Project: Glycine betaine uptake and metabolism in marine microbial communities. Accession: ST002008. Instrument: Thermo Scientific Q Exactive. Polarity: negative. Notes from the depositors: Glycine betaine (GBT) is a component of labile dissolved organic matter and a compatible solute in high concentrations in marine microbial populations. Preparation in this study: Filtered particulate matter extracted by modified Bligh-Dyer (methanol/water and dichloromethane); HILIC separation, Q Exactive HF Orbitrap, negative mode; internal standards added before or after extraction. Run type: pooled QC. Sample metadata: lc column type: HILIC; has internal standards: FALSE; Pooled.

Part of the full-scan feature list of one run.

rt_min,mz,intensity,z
8.66,148.8628,5.1e4,-
8.68,60.9667,4.6e5,-
8.68,248.0535,1.6e5,-
8.68,201.1128,1.3e5,-
8.68,60.9788,1.2e5,-
8.68,172.9572,4.4e4,-
8.70,61.0043,1.9e5,-
8.70,96.9762,8.5e4,-
8.70,61.0090,6.9e4,-
8.70,193.0501,4.7e4,-
8.71,150.0412,5.0e5,-
8.71,191.0127,1.3e5,-
8.71,65.0133,1.3e5,-
8.71,60.9566,1.2e5,-
8.71,133.0145,7.8e4,-
8.71,66.0085,7.6e4,-
8.71,125.0345,7.1e4,-
8.71,138.8591,6.6e4,-
8.73,189.0156,3.5e5,-
8.73,136.0120,1.2e5,-
8.73,128.9981,3.4e4,-
8.74,60.9827,5.1e5,-
8.74,156.0424,5.3e4,-
8.74,188.0152,4.3e4,-
8.76,96.9209,2.4e5,-
8.76,61.0270,1.1e5,-
8.76,101.0233,6.3e4,-
8.76,325.1843,4.1e4,-
8.77,131.0353,2.3e5,-
8.77,130.0401,2.0e5,-
8.77,186.0182,1.5e5,-
8.77,156.9968,1.2e5,-
8.77,198.0781,7.0e4,-
8.77,152.0418,4.8e4,-
8.79,60.8696,3.0e5,-
8.79,121.0509,1.5e5,-
8.79,163.0617,1.3e5,-
8.79,148.0507,1.2e5,-
8.79,105.0446,9.5e4,-
8.79,175.0618,8.2e4,-
8.79,123.0553,7.6e4,-
8.79,178.8582,7.1e4,-
8.79,177.0774,6.6e4,-
8.79,138.0663,6.4e4,-
8.81,346.8912,4.8e4,-
8.82,239.1127,4.4e4,-
8.87,60.9668,5.7e5,-
8.87,99.9246,5.1e4,-
8.87,187.0971,4.4e4,-
8.90,61.0173,2.8e5,-
8.90,174.8603,5.2e4,-
8.90,247.0610,3.5e4,-
8.93,141.0006,4.6e4,-
8.93,228.0697,4.5e4,-
8.93,173.8281,4.1e4,-
8.95,65.0133,1.2e5,-
8.95,110.0348,1.1e5,-
8.95,65.9972,9.1e4,-
8.95,144.0557,5.4e4,-
8.95,325.1845,4.6e4,-
8.95,100.0393,3.3e4,-
8.96,98.9728,8.8e4,-
8.96,61.0109,4.6e4,-
8.98,61.0044,7.2e4,-
8.98,286.8802,5.4e4,-
8.99,96.9209,1.8e5,-
9.01,60.9833,3.6e5,-
9.01,152.9949,3.5e5,-
9.01,61.0173,2.7e5,-
9.01,128.8996,5.4e4,-
9.02,289.0698,7.6e4,-
9.02,250.0486,5.2e4,-
9.02,116.0243,4.4e4,-
9.04,112.9845,5.6e5,-
9.04,61.0007,4.5e5,-
9.04,161.0453,4.8e4,-
9.05,128.0091,5.4e4,-
9.07,177.0773,3.7e4,-
9.07,137.9395,3.5e4,-
9.07,247.0607,3.1e4,-
9.08,60.9668,6.0e5,-
9.08,140.9749,3.3e5,-
9.08,61.0174,3.0e5,-
9.08,173.0813,1.2e5,-
9.08,100.9699,5.7e4,-
9.08,346.8913,5.3e4,-
9.10,87.9714,2.9e5,-
9.12,217.1079,8.1e4,-
9.12,74.9926,3.5e4,-
9.12,151.0392,2.8e4,-
9.13,409.9867,5.2e4,-
9.13,331.4802,4.9e4,-
9.13,128.0343,3.8e4,-
9.13,198.9537,2.6e4,-
9.16,171.0656,3.6e5,-
9.16,96.9209,1.9e5,-
9.16,127.0754,1.4e5,-
9.16,412.1477,7.5e4,-
9.16,182.8610,3.4e4,-
9.16,463.9883,3.4e4,-
9.18,436.4883,4.1e4,-
9.20,188.0923,9.7e4,-
9.20,270.1115,5.8e4,-
9.21,329.4830,9.0e4,-
9.21,199.9698,5.8e4,-
9.21,105.0182,5.6e4,-
9.21,172.9573,4.0e4,-
9.21,111.0552,2.7e4,-
9.23,460.9926,5.5e4,-
9.23,407.9893,5.4e4,-
9.23,200.9972,3.8e4,-
9.23,490.4895,3.5e4,-
9.23,178.9766,3.4e4,-
9.24,93.0439,5.4e4,-
9.24,252.9735,3.8e4,-
9.24,597.4953,3.0e4,-
9.24,146.9661,2.8e4,-
9.24,385.2170,2.7e4,-
9.24,162.9815,2.4e4,-
9.24,121.0396,2.4e4,-
9.26,187.0970,3.8e5,1
9.26,112.9981,2.6e5,-
9.26,305.9768,4.8e4,-
9.26,124.1208,4.1e4,-
9.26,173.0460,3.9e4,-
9.26,111.9257,3.6e4,-
9.26,177.0773,3.2e4,-
9.28,168.0328,3.3e4,-
9.29,149.0449,6.3e4,-
9.29,110.9157,3.7e4,-
9.31,87.9714,4.3e5,-
9.31,301.9827,1.4e5,-
9.31,250.9764,1.0e5,-
9.31,246.9823,8.4e4,-
9.31,354.9861,7.6e4,-
9.31,299.9858,6.7e4,-
9.31,216.0986,5.9e4,-
9.31,327.4859,5.0e4,-
9.31,150.0551,4.7e4,-
9.31,144.9908,3.7e4,-
9.31,112.0141,3.1e4,-
9.32,244.0826,8.5e5,1
9.32,112.9845,6.4e5,-
9.32,74.9390,2.7e5,-
9.32,144.9690,1.7e5,-
9.32,357.9817,3.7e4,-
9.32,224.0384,2.6e4,-
9.34,195.9756,5.3e5,-
9.34,125.9453,1.9e5,-
9.34,123.9482,1.4e5,-
9.34,356.9832,1.0e5,-
9.34,106.9216,8.9e4,-
9.34,108.9187,8.7e4,-
9.34,355.9847,6.6e4,-
9.34,119.0240,3.8e4,-
9.34,517.9897,3.4e4,-
9.34,113.9228,3.4e4,-
9.34,358.9802,3.3e4,-
9.35,140.9749,5.5e5,-
9.35,142.9720,5.3e5,-
9.35,193.9786,3.8e5,-
9.35,89.9685,2.9e5,-
9.35,197.9727,2.8e5,-
9.35,303.9798,9.9e4,-
9.35,462.9898,8.5e4,-
9.35,330.4814,7.8e4,-
9.35,328.4847,7.4e4,-
9.37,96.9209,1.6e5,-
9.37,68.9945,8.1e4,-
9.37,127.9423,5.9e4,-
9.37,91.9655,5.1e4,-
9.38,110.9249,2.2e5,-
9.40,112.9220,1.7e5,-
9.41,179.0343,5.5e4,-
9.43,134.0350,1.6e5,-
9.43,90.0086,8.9e4,-
9.43,172.0622,5.6e4,-
9.43,160.0508,4.4e4,-
9.45,131.0353,2.1e5,-
9.45,130.0400,1.8e5,-
9.45,126.9025,1.1e5,-
9.45,232.9246,9.6e4,-
9.45,144.0558,8.5e4,-
9.45,125.0346,5.7e4,-
9.45,116.0243,5.6e4,-
9.46,60.9830,7.2e5,-
9.46,146.8658,2.6e5,-
9.46,144.8687,2.0e5,-
9.46,286.9121,1.3e5,-
9.46,318.0612,8.4e4,-
9.46,179.0557,6.0e4,-
9.48,60.8694,3.6e5,-
9.48,96.9209,2.2e5,-
9.48,114.9351,1.8e5,-
9.48,74.9607,1.2e5,-
9.48,60.9802,1.1e5,-
9.48,161.0449,8.9e4,-
9.49,208.9343,5.4e5,-
9.49,134.8825,3.2e5,-
9.49,210.9313,2.3e5,-
9.49,92.9587,1.5e5,-
9.49,72.9919,1.2e5,-
9.49,224.9716,1.2e5,-
9.49,137.8909,1.0e5,-
9.49,150.8858,9.2e4,-
9.51,157.9074,6.5e5,-
9.51,92.0242,3.0e5,-
9.51,159.9045,2.5e5,-
9.51,237.1244,2.4e5,-
9.51,132.8992,2.1e5,-
9.51,120.0556,2.0e5,-
9.51,82.0286,1.9e5,-
9.51,143.0453,1.8e5,-
9.51,186.0779,1.4e5,-
9.51,189.0770,1.2e5,-
9.51,81.0446,1.0e5,-
9.51,209.9336,9.0e4,-
9.51,100.0029,8.6e4,-
9.51,99.0076,7.4e4,-
9.53,167.8359,7.7e5,-
9.53,168.8354,7.1e5,-
9.53,171.8306,5.7e5,-
9.53,172.8295,5.6e5,-
9.53,135.8938,3.8e5,-
9.53,187.0607,2.2e5,-
9.53,213.0731,1.2e5,-
9.54,174.8280,3.5e5,-
9.54,61.9984,2.0e5,-
9.56,255.2331,5.1e5,-
9.56,283.2644,3.9e5,-
9.57,107.0352,7.7e5,-
9.57,114.9351,3.0e5,-
9.57,157.0510,2.7e5,-
9.57,205.1594,1.8e5,-
9.57,95.0239,1.5e5,-
9.59,101.0233,1.4e5,-
9.60,182.0312,1.9e5,-
9.60,114.0549,1.4e5,-
9.60,89.0232,1.3e5,-
9.62,284.2680,1.2e5,-
9.63,60.9785,2.5e5,-
9.63,96.9589,1.6e5,-
9.63,129.0911,1.5e5,-
9.65,72.9919,1.6e5,-
9.65,129.0546,1.0e5,-
9.68,203.0921,2.8e5,-
9.68,61.0269,2.7e5,-
9.68,92.0494,1.5e5,-
9.68,121.0989,1.4e5,-
9.70,87.0439,3.1e5,-
9.70,180.9574,2.2e5,-
9.70,61.0090,1.4e5,-
9.70,117.0183,1.4e5,-
9.70,256.2363,1.2e5,-
9.70,199.1698,1.2e5,-
9.70,228.9317,1.0e5,-
9.71,60.8695,5.4e5,-
9.71,143.1068,2.5e5,-
9.71,87.0188,1.6e5,-
9.71,60.9737,1.6e5,-
9.71,136.0322,1.5e5,-
9.71,162.9593,1.1e5,-
9.73,114.9351,2.7e5,-
9.73,157.0114,1.3e5,-
9.73,117.9275,9.7e4,-
9.74,121.0508,2.4e5,-
9.74,72.0079,1.6e5,-
9.74,99.0188,1.4e5,-
9.74,102.0549,1.4e5,-
9.74,97.0395,1.3e5,-
9.74,96.0079,1.3e5,-
9.74,228.0699,7.3e4,-
9.76,87.0076,2.5e5,-
9.76,78.9176,2.4e5,-
9.76,80.0105,1.6e5,-
9.76,114.0185,1.6e5,-
9.77,191.0558,1.2e5,-
9.77,122.0342,1.1e5,-
9.79,85.0283,3.1e5,-
9.79,169.8332,2.0e5,-
9.79,60.9764,1.4e5,-
9.79,215.0324,1.2e5,-
9.80,166.0535,6.6e5,-
9.80,61.0271,2.9e5,-
9.80,61.0095,1.7e5,-
9.80,140.9646,1.5e5,-
9.80,122.9665,8.4e4,-
9.82,109.0396,8.7e5,-
9.82,145.0510,6.8e5,-
9.82,91.0290,5.7e5,-
9.82,82.0286,3.9e5,-
9.82,123.9010,3.7e5,-
9.82,148.0507,3.2e5,-
9.82,92.0242,2.9e5,-
9.82,150.0664,2.8e5,-
9.82,157.0510,2.7e5,-
9.82,134.0350,2.7e5,-
9.82,289.0698,2.7e5,-
9.82,131.0353,2.5e5,-
9.82,136.0506,2.4e5,-
9.82,163.0616,2.3e5,-
9.82,111.0552,2.2e5,-
9.82,133.0509,2.1e5,-
9.82,81.0446,1.9e5,-
9.82,293.1759,1.9e5,-
9.82,149.0449,1.8e5,-
9.82,122.0349,1.6e5,-
9.82,121.0396,1.2e5,-
9.84,346.8720,3.2e5,-
9.84,116.9333,1.6e5,-
9.87,167.0568,2.2e5,-
9.87,159.0666,1.9e5,-
9.87,138.0187,1.2e5,-
9.89,71.0126,8.5e5,-
9.89,227.8203,2.0e5,-
9.89,76.9902,1.2e5,-
9.92,61.0018,6.2e5,-
9.93,254.0963,2.1e5,-
9.93,61.9984,2.1e5,-
9.93,117.0183,1.8e5,-
9.93,275.0753,1.7e5,-
9.95,173.0813,4.4e5,-
9.96,75.9934,1.2e5,-
9.98,68.0130,2.0e5,-
9.98,81.0446,1.6e5,-
9.99,136.0505,1.6e5,-
9.99,102.0549,1.3e5,-
9.99,101.0233,1.1e5,-
9.99,284.2681,9.7e4,-
10.01,157.1225,3.2e5,-
10.01,117.9276,1.4e5,-
10.03,60.8695,7.4e5,-
10.03,131.0353,2.7e5,-
10.03,118.0400,2.6e5,-
10.03,157.0510,1.9e5,-
10.04,120.0556,2.7e5,-
10.04,121.0509,2.2e5,-
10.04,186.0779,1.7e5,-
10.04,162.9592,1.6e5,-
10.04,246.9299,1.5e5,-
10.06,132.0557,5.7e5,-
10.06,105.0446,2.7e5,-
10.06,122.0349,1.7e5,-
10.06,95.0239,1.2e5,-
10.07,214.0802,1.7e5,-
10.07,189.0768,1.3e5,-
10.09,60.9734,1.7e5,-
10.09,246.0466,1.5e5,-
10.09,100.0029,1.1e5,-
10.10,129.0911,1.6e5,-
10.10,175.0611,1.4e5,-
10.10,129.0547,1.1e5,-
10.10,257.9391,1.1e5,-
10.12,60.9566,3.1e5,-
10.12,125.0097,1.8e5,-
10.15,136.8907,1.5e5,-
10.15,284.2681,1.2e5,-
10.16,172.8295,2.1e5,-
10.16,154.9465,1.5e5,-
10.18,79.9561,2.1e5,-
10.18,214.0799,1.7e5,-
10.18,181.0711,1.3e5,-
10.18,201.0765,1.2e5,-
10.18,327.1200,8.2e4,-
10.18,208.9846,7.8e4,-
10.20,271.0042,2.2e5,-
10.20,128.0341,1.4e5,-
10.20,99.0188,1.2e5,-
10.21,74.0235,1.8e5,-
10.24,126.0021,2.9e5,-
10.26,60.9828,8.3e5,-
10.26,61.0267,2.9e5,-
10.27,60.8695,6.5e5,-
10.27,171.0665,1.1e5,-
10.29,195.0506,1.7e5,-
10.29,213.0729,1.6e5,-
10.33,75.9934,1.5e5,-
10.36,114.9351,3.0e5,-
10.36,65.0133,2.3e5,-
10.36,125.8990,1.5e5,-
10.36,164.0345,1.5e5,-
10.36,560.8763,1.1e5,-
10.39,174.0765,4.3e5,-
10.39,92.0494,1.6e5,-
10.39,129.0911,1.2e5,-
10.39,117.9276,1.2e5,-
10.42,87.0188,1.7e5,-
10.42,101.0232,1.2e5,-
10.44,348.8698,2.0e5,-
10.44,219.0452,1.5e5,-
10.44,96.9589,1.3e5,-
10.44,118.0499,1.1e5,-
10.45,115.0389,2.3e5,-
10.45,165.0397,1.4e5,-
10.47,91.0290,8.3e5,-
10.47,92.0242,6.2e5,-
10.47,120.0556,5.0e5,-
10.47,82.0286,5.0e5,-
10.47,68.0130,4.7e5,-
10.47,136.0506,4.7e5,-
